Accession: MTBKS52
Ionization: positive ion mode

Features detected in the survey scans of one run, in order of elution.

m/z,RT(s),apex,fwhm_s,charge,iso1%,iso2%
635.622,982,3.7e1,9,-,-,-
607.595,982,3.2e1,3,-,-,-
656.598,982,3.1e1,4,-,-,-
617.580,982,3.0e1,7,-,-,-
539.530,982,2.9e1,10,-,-,-
525.529,982,2.3e1,5,-,-,-
103.956,982,2.2e1,8,-,-,-
701.657,982,2.1e1,3,-,-,-
705.539,982,2.0e1,4,-,-,-
495.464,982,1.7e1,13,-,-,-
495.337,982,1.1e1,5,-,-,-
147.940,982,1.0e1,5,-,-,-
465.416,982,9.6e0,4,-,-,-
581.581,982,4.6e1,8,-,-,-
357.266,982,4.6e1,15,-,-,-
146.985,982,4.3e1,35,-,-,-
103.959,982,3.1e1,41,-,-,-
597.514,982,1.5e1,5,-,-,-
186.988,982,1.4e1,5,-,-,-
528.551,982,1.4e1,7,-,-,-
674.652,983,4.1e1,12,-,-,-
686.657,983,3.9e1,7,-,-,-
657.606,983,3.3e1,5,-,-,-
677.675,983,3.3e1,5,-,-,-
716.689,983,2.6e1,6,-,-,-
673.636,983,2.4e1,7,-,-,-
639.675,983,2.4e1,4,-,-,-
250.184,983,1.7e1,12,-,-,-
485.384,983,1.7e1,4,-,-,-
562.529,983,4.5e1,16,-,-,-
385.301,983,2.9e1,3,-,-,-
546.492,983,2.7e1,10,-,-,-
575.528,983,2.7e1,4,-,-,-
663.466,983,2.0e1,9,-,-,-
170.095,983,1.4e1,5,-,-,-
129.988,983,8.4e0,7,-,-,-
540.546,984,4.2e1,8,-,-,-
184.988,984,3.8e1,3,-,-,-
644.617,984,3.7e1,5,-,-,-
413.277,984,2.8e1,5,-,-,-
555.573,984,2.0e1,6,-,-,-
371.276,984,1.9e1,4,-,-,-
511.504,984,1.5e1,5,-,-,-
637.635,984,4.0e1,10,-,-,-
623.635,984,3.3e1,3,-,-,-
445.318,984,3.1e1,12,-,-,-
182.965,984,2.3e1,6,-,-,-
698.641,984,2.2e1,2,-,-,-
523.510,984,1.7e1,3,-,-,-
438.391,984,1.2e1,3,-,-,-
590.565,985,5.0e1,8,-,-,-
551.532,985,4.3e1,15,-,-,-
548.517,985,4.2e1,12,-,-,-
139.992,985,3.6e1,8,-,-,-
676.676,985,3.6e1,10,-,-,-
643.584,985,3.3e1,4,-,-,-
651.662,985,2.9e1,5,-,-,-
696.656,985,2.7e1,3,-,-,-
443.334,985,2.2e1,6,-,-,-
715.187,985,1.7e1,4,-,-,-
751.513,985,1.5e1,5,-,-,-
129.992,985,1.2e1,8,-,-,-
656.614,985,3.1e1,6,-,-,-
601.542,985,2.7e1,8,-,-,-
732.709,985,2.0e1,4,-,-,-
697.605,985,1.6e1,6,-,-,-
794.574,985,9.8e0,5,-,-,-
554.556,986,4.3e1,7,-,-,-
690.680,986,3.3e1,8,-,-,-
647.622,986,3.2e1,5,-,-,-
313.238,986,2.8e1,8,-,-,-
526.423,986,1.7e1,4,-,-,-
355.281,986,1.7e1,7,-,-,-
714.696,986,2.0e1,9,-,-,-
384.346,986,2.0e1,6,-,-,-
415.302,986,1.7e1,6,-,-,-
724.659,986,1.2e1,3,-,-,-
664.667,987,5.1e1,8,-,-,-
636.634,987,4.6e1,4,-,-,-
676.663,987,4.3e1,7,-,-,-
588.553,987,4.2e1,11,-,-,-
603.564,987,3.6e1,15,-,-,-
686.634,987,3.3e1,5,-,-,-
642.585,987,3.0e1,9,-,-,-
614.559,987,3.0e1,6,-,-,-
765.539,987,1.6e1,4,-,-,-
441.361,987,1.4e1,5,-,-,-
733.715,987,1.3e1,6,-,-,-
510.505,987,3.2e1,15,-,-,-
546.499,987,2.9e1,4,-,-,-
523.503,987,2.6e1,4,-,-,-
549.528,987,2.4e1,4,-,-,-
525.516,987,2.2e1,7,-,-,-
751.538,987,1.6e1,4,-,-,-
639.566,987,1.6e1,6,-,-,-
170.099,987,1.5e1,5,-,-,-
493.446,987,1.4e1,4,-,-,-
335.283,987,1.4e1,4,-,-,-
529.452,987,1.0e1,3,-,-,-
609.606,988,4.3e1,6,-,-,-
602.560,988,3.9e1,6,-,-,-
534.497,988,3.4e1,7,-,-,-
567.575,988,3.0e1,5,-,-,-
639.663,988,2.5e1,3,-,-,-
186.983,988,1.9e1,4,-,-,-
440.354,988,1.7e1,4,-,-,-
453.793,988,1.5e1,3,-,-,-
243.898,988,1.4e1,4,-,-,-
136.027,988,1.2e1,3,-,-,-
393.296,988,1.0e1,5,-,-,-
647.610,988,4.1e1,5,-,-,-
536.520,988,3.7e1,6,-,-,-
744.592,988,2.3e1,5,-,-,-
531.469,988,1.8e1,4,-,-,-
729.673,988,1.8e1,4,-,-,-
480.450,988,1.7e1,6,-,-,-
250.183,988,1.5e1,4,-,-,-
401.286,989,3.6e1,8,-,-,-
661.643,989,3.3e1,4,-,-,-
532.476,989,1.9e1,3,-,-,-
511.497,989,1.9e1,3,-,-,-
145.961,989,1.7e1,4,-,-,-
764.531,989,1.5e1,5,-,-,-
581.581,989,4.2e1,18,-,-,-
658.618,989,3.3e1,5,-,-,-
112.091,989,2.8e1,5,-,-,-
184.988,989,2.7e1,15,-,-,-
397.337,989,2.1e1,4,-,-,-
545.496,989,1.5e1,4,-,-,-
105.958,989,1.4e1,17,-,-,-
182.193,990,4.2e1,9,-,-,-
630.596,990,4.2e1,7,-,-,-
406.333,990,3.9e1,13,-,-,-
638.646,990,3.4e1,7,-,-,-
643.592,990,2.9e1,4,-,-,-
612.178,990,2.6e1,4,-,-,-
655.587,990,2.6e1,6,-,-,-
399.311,990,2.2e1,3,-,-,-
391.295,990,2.1e1,4,-,-,-
813.529,990,1.8e1,4,-,-,-
814.511,990,9.1e0,3,-,-,-
575.527,990,3.1e1,4,-,-,-
586.528,990,3.1e1,10,-,-,-
563.524,990,2.7e1,4,-,-,-
763.514,990,2.2e1,9,-,-,-
697.658,990,1.8e1,3,-,-,-
527.535,990,1.4e1,3,-,-,-
610.186,991,4.7e1,9,-,-,-
618.589,991,4.5e1,6,-,-,-
646.626,991,4.3e1,11,-,-,-
533.487,991,2.8e1,5,-,-,-
612.542,991,2.6e1,5,-,-,-
520.484,991,2.2e1,7,-,-,-
397.326,991,2.1e1,8,-,-,-
140.996,991,2.1e1,3,-,-,-
484.384,991,1.7e1,5,-,-,-
595.594,991,4.1e1,7,-,-,-
526.538,991,4.1e1,16,-,-,-
629.570,991,3.4e1,4,-,-,-
645.604,991,3.4e1,8,-,-,-
705.533,991,3.3e1,6,-,-,-
553.549,991,3.0e1,7,-,-,-
702.693,991,2.8e1,13,-,-,-
693.456,991,2.7e1,4,-,-,-
670.625,991,2.7e1,9,-,-,-
496.487,991,2.4e1,5,-,-,-
613.185,991,1.7e1,5,-,-,-
626.200,991,1.3e1,6,-,-,-
147.936,991,1.3e1,6,-,-,-
660.648,992,3.6e1,9,-,-,-
597.624,992,2.5e1,2,-,-,-
339.345,992,1.7e1,5,-,-,-
689.530,992,1.6e1,9,-,-,-
903.742,992,1.6e1,11,-,-,-
528.558,992,1.5e1,7,-,-,-
459.339,992,1.2e1,4,-,-,-
540.555,992,3.7e1,8,-,-,-
614.549,992,3.4e1,6,-,-,-
593.572,992,3.3e1,5,-,-,-
512.520,992,2.7e1,13,-,-,-
624.205,992,2.3e1,8,-,-,-
136.024,992,1.1e1,5,-,-,-
170.103,992,1.1e1,4,-,-,-
607.596,993,4.8e1,8,-,-,-
609.607,993,4.5e1,4,-,-,-
623.625,993,4.1e1,6,-,-,-
611.187,993,3.2e1,6,-,-,-
663.651,993,2.8e1,3,-,-,-
612.189,993,2.6e1,7,-,-,-
927.229,993,1.8e1,6,-,-,-
500.515,993,1.2e1,6,-,-,-
336.312,993,1.2e1,6,-,-,-
408.357,993,1.0e1,4,-,-,-
610.618,993,4.7e1,11,-,-,-
534.493,993,2.9e1,5,-,-,-
546.485,993,2.7e1,4,-,-,-
473.349,993,2.6e1,5,-,-,-
671.634,993,2.2e1,7,-,-,-
335.293,993,1.4e1,4,-,-,-
491.423,993,1.3e1,5,-,-,-
228.201,993,1.1e1,5,-,-,-
567.566,994,3.6e1,10,-,-,-
652.663,994,3.6e1,4,-,-,-
549.520,994,2.9e1,7,-,-,-
537.519,994,2.7e1,3,-,-,-
731.564,994,1.2e1,5,-,-,-
635.437,994,1.0e1,4,-,-,-
147.931,994,9.1e0,5,-,-,-
548.518,994,3.6e1,14,-,-,-
385.297,994,3.5e1,10,-,-,-
614.576,994,3.1e1,8,-,-,-
429.320,994,2.7e1,5,-,-,-
583.604,994,2.6e1,4,1,61,-
563.536,994,2.5e1,4,-,-,-
545.473,994,2.5e1,7,-,-,-
675.665,994,2.4e1,5,-,-,-
542.559,994,2.1e1,7,-,-,-
611.639,994,1.9e1,3,-,-,-
541.553,994,1.9e1,8,-,-,-
708.741,994,1.1e1,4,-,-,-
590.571,995,5.1e1,4,-,-,-
638.662,995,4.2e1,5,-,-,-
551.533,995,3.2e1,8,-,-,-
682.642,995,2.9e1,6,-,-,-
273.172,995,2.3e1,12,-,-,-
250.181,995,1.8e1,4,-,-,-
484.388,995,1.8e1,6,-,-,-
728.725,995,1.7e1,4,-,-,-
141.000,995,1.5e1,5,-,-,-
648.650,995,5.1e1,3,-,-,-
357.261,995,3.8e1,4,-,-,-
406.337,995,3.5e1,15,-,-,-
401.293,995,3.3e1,5,-,-,-
643.594,995,2.6e1,5,-,-,-
509.476,995,2.0e1,5,-,-,-
410.356,995,1.4e1,5,-,-,-
149.937,995,1.3e1,10,-,-,-
765.540,995,9.1e0,4,-,-,-
182.192,996,4.1e1,3,-,-,-
565.544,996,3.4e1,5,-,-,-
561.516,996,2.7e1,4,-,-,-
492.461,996,1.3e1,5,-,-,-
471.333,996,9.4e0,3,-,-,-
646.624,996,5.0e1,24,-,-,-
538.526,996,4.7e1,8,1,55,-
716.674,996,2.6e1,3,-,-,-
496.477,996,2.5e1,5,-,-,-
707.641,996,2.2e1,5,-,-,-
399.310,996,1.9e1,8,-,-,-
494.474,996,1.9e1,8,-,-,-
571.478,996,1.8e1,5,-,-,-
904.750,996,1.6e1,3,-,-,-
550.531,997,5.0e1,25,-,-,-
616.575,997,4.4e1,2,-,-,-
600.540,997,3.0e1,5,-,-,-
112.087,997,2.8e1,7,-,-,-
671.609,997,2.5e1,4,-,-,-
570.596,997,2.1e1,12,-,-,-
506.463,997,1.9e1,5,-,-,-
359.231,997,1.5e1,6,-,-,-
618.598,997,5.0e1,17,-,-,-
676.662,997,4.9e1,12,-,-,-
568.574,997,4.7e1,5,-,-,-
609.619,997,3.6e1,4,-,-,-
630.586,997,3.4e1,6,-,-,-
692.695,997,3.1e1,4,-,-,-
589.552,997,2.9e1,3,-,-,-
485.383,997,2.9e1,5,-,-,-
730.696,997,2.1e1,4,-,-,-
523.504,997,2.0e1,8,-,-,-
710.674,997,1.9e1,4,-,-,-
171.154,997,9.8e0,5,-,-,-
672.632,998,3.6e1,9,1,59,-
537.517,998,2.6e1,10,-,-,-
443.335,998,2.6e1,10,-,-,-
587.527,998,2.4e1,8,-,-,-
494.463,998,1.9e1,5,-,-,-
514.534,998,1.9e1,7,-,-,-
512.413,998,1.5e1,5,-,-,-
102.093,998,1.4e1,5,-,-,-
527.541,998,1.4e1,6,-,-,-
728.698,998,1.3e1,4,-,-,-
265.966,998,1.3e1,5,-,-,-
554.567,998,5.0e1,6,-,-,-
619.595,998,4.4e1,9,-,-,-
536.516,998,4.0e1,9,-,-,-
535.501,998,2.9e1,4,-,-,-
583.602,998,2.2e1,3,-,-,-
621.611,999,4.4e1,37,-,-,-
662.656,999,4.3e1,11,-,-,-
534.505,999,2.9e1,11,-,-,-
402.294,999,1.7e1,9,-,-,-
170.099,999,1.7e1,7,-,-,-
558.493,999,1.6e1,5,-,-,-
697.645,999,1.3e1,4,-,-,-
401.288,1000,3.7e1,7,-,-,-
549.514,1000,3.1e1,4,-,-,-
529.426,1000,3.0e1,2,-,-,-
591.569,1000,2.9e1,4,-,-,-
540.538,1000,2.7e1,6,-,-,-
651.663,1000,2.5e1,4,-,-,-
112.092,1000,2.0e1,6,-,-,-
436.350,1000,4.7e1,5,-,-,-
554.553,1000,3.6e1,3,-,-,-
588.549,1001,4.4e1,11,-,-,-
666.685,1001,3.1e1,5,-,-,-
150.029,1001,2.4e1,3,-,-,-
335.284,1001,1.3e1,6,-,-,-
650.648,1001,5.1e1,3,-,-,-
357.267,1001,4.7e1,11,-,-,-
592.573,1001,4.6e1,5,-,-,-
692.679,1001,3.0e1,4,-,-,-
372.320,1001,2.9e1,5,-,-,-
512.527,1001,2.6e1,7,-,-,-
569.584,1001,2.3e1,3,-,-,-
542.565,1001,1.6e1,4,-,-,-
577.546,1002,3.8e1,11,-,-,-
616.586,1002,3.8e1,4,-,-,-
696.666,1002,2.6e1,8,-,-,-
555.560,1002,2.3e1,8,-,-,-
514.420,1002,9.1e0,4,-,-,-
590.564,1002,5.0e1,9,-,-,-
575.528,1002,2.5e1,3,-,-,-
672.645,1002,2.5e1,8,-,-,-
724.682,1002,1.7e1,6,-,-,-
291.256,1002,1.0e1,7,-,-,-
674.646,1003,4.1e1,6,-,-,-
676.677,1003,3.5e1,5,-,-,-
589.546,1003,3.5e1,10,-,-,-
313.240,1003,2.8e1,7,-,-,-
598.619,1003,2.4e1,5,-,-,-
699.624,1003,1.9e1,4,-,-,-
501.408,1003,1.5e1,6,-,-,-
402.357,1003,1.4e1,3,-,-,-
640.674,1003,1.3e1,4,-,-,-
708.494,1003,1.2e1,4,-,-,-
648.640,1003,4.5e1,6,-,-,-
568.584,1003,4.4e1,6,-,-,-
644.612,1003,3.8e1,2,-,-,-
551.522,1003,3.3e1,5,-,-,-
385.294,1003,3.1e1,6,-,-,-
445.321,1003,2.9e1,7,-,-,-
684.621,1003,2.7e1,3,1,63,-
532.489,1003,2.2e1,7,-,-,-
557.475,1003,2.0e1,5,-,-,-
359.236,1003,1.5e1,4,-,-,-
590.557,1004,5.0e1,7,-,-,-
630.601,1004,3.8e1,3,-,-,-
577.538,1004,2.9e1,2,-,-,-
663.668,1004,2.7e1,4,-,-,-
572.510,1004,2.5e1,3,-,-,-
698.646,1004,2.3e1,6,-,-,-
539.542,1004,1.9e1,3,-,-,-
149.940,1004,1.4e1,6,-,-,-
513.521,1004,1.3e1,8,-,-,-
171.151,1004,9.1e0,4,-,-,-
700.676,1004,2.3e1,8,-,-,-
407.338,1004,1.4e1,6,-,-,-
124.088,1004,1.3e1,6,-,-,-
576.548,1005,5.1e1,8,-,-,-
635.624,1005,3.9e1,6,-,-,-
601.538,1005,3.6e1,4,-,-,-
670.615,1005,3.3e1,9,-,-,-
683.640,1005,1.9e1,5,-,-,-
585.513,1005,1.8e1,4,-,-,-
512.422,1005,1.3e1,5,-,-,-
497.489,1005,1.2e1,4,-,-,-
602.561,1005,4.7e1,6,-,-,-
561.503,1005,2.5e1,6,-,-,-
546.507,1005,2.3e1,3,-,-,-
703.551,1005,2.1e1,3,-,-,-
927.261,1005,1.1e1,4,-,-,-
626.563,1006,2.3e1,5,-,-,-
504.468,1006,1.2e1,5,-,-,-
438.391,1006,1.2e1,6,-,-,-
570.593,1006,2.7e1,5,-,-,-
575.536,1006,2.6e1,3,-,-,-
657.605,1006,2.4e1,7,-,-,-
112.088,1006,2.3e1,6,-,-,-
732.730,1006,2.3e1,3,-,-,-
713.647,1006,1.6e1,4,-,-,-
511.499,1006,1.4e1,4,-,-,-
634.619,1007,5.0e1,5,-,-,-
630.588,1007,4.7e1,8,1,63,-
563.525,1007,3.7e1,7,-,-,-
659.606,1007,3.4e1,6,-,-,-
103.958,1007,3.1e1,19,-,-,-
684.640,1007,2.5e1,3,-,-,-
489.336,1007,2.0e1,5,-,-,-
556.592,1007,1.4e1,4,-,-,-
624.635,1007,5.1e1,11,-,-,-
662.653,1007,4.5e1,7,-,-,-
371.296,1007,3.5e1,3,-,-,-
556.462,1007,2.2e1,5,-,-,-
273.169,1007,2.0e1,3,-,-,-
436.336,1007,1.9e1,3,-,-,-
129.988,1007,1.8e1,17,-,-,-
102.093,1007,1.4e1,5,-,-,-
554.569,1008,4.7e1,8,-,-,-
676.666,1008,3.9e1,11,-,-,-
